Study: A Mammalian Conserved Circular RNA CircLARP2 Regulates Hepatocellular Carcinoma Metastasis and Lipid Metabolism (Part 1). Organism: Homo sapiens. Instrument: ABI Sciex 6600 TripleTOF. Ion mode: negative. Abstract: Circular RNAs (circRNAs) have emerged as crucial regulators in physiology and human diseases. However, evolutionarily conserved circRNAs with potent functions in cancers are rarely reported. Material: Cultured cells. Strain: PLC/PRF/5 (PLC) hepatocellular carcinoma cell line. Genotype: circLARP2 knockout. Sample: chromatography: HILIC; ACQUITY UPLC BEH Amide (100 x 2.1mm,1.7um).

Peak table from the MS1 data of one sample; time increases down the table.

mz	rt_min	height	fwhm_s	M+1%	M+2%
1015.5111	8.85	1.4e5	13	-	-
718.5487	8.85	1.2e5	4	-	-
848.4700	8.85	1.1e5	7	-	-
1239.6562	8.85	1.0e5	4	-	-
1177.6871	8.87	8.8e5	7	66	26
780.4830	8.87	3.8e5	9	61	-
720.4489	8.87	3.0e5	10	-	-
524.4702	8.87	2.9e5	7	-	-
815.5087	8.87	2.7e5	8	-	-
1450.8079	8.87	2.2e5	6	76	-
818.5377	8.87	1.7e5	8	-	-
478.4283	8.87	1.6e5	6	-	-
660.4277	8.87	1.4e5	8	-	-
706.4842	8.89	4.1e5	5	49	-
924.5238	8.89	2.8e5	7	54	-
965.5406	8.89	2.2e5	7	58	-
1245.6744	8.89	1.8e5	6	88	-
856.5359	8.91	1.1e6	14	51	-
744.4999	8.91	9.3e5	16	-	-
766.5406	8.91	5.9e5	16	54	-
894.5502	8.91	5.4e5	14	54	-
888.5631	8.91	4.1e5	13	-	-
570.4760	8.91	2.1e5	6	41	-
918.5053	8.91	1.7e5	13	-	-
779.5218	8.91	1.6e5	8	59	-
778.5195	8.91	1.6e5	5	-	-
1506.0741	8.91	1.5e5	15	-	-
962.5380	8.91	1.3e5	12	53	-
1408.8332	8.91	1.0e5	8	-	-
876.6139	8.92	1.1e6	7	50	-
990.6015	8.92	2.8e5	7	54	-
768.4814	8.92	1.7e5	7	-	-
1220.6143	8.92	1.7e5	6	-	-
766.5048	8.92	1.2e5	9	-	-
796.5748	8.92	1.1e5	7	-	-
1058.6441	8.94	6.8e5	6	60	50
1204.6477	8.94	4.7e5	8	54	20
900.5782	8.94	3.0e5	8	64	-
1085.6631	8.94	2.4e5	6	-	-
873.4734	8.94	1.6e5	3	-	-
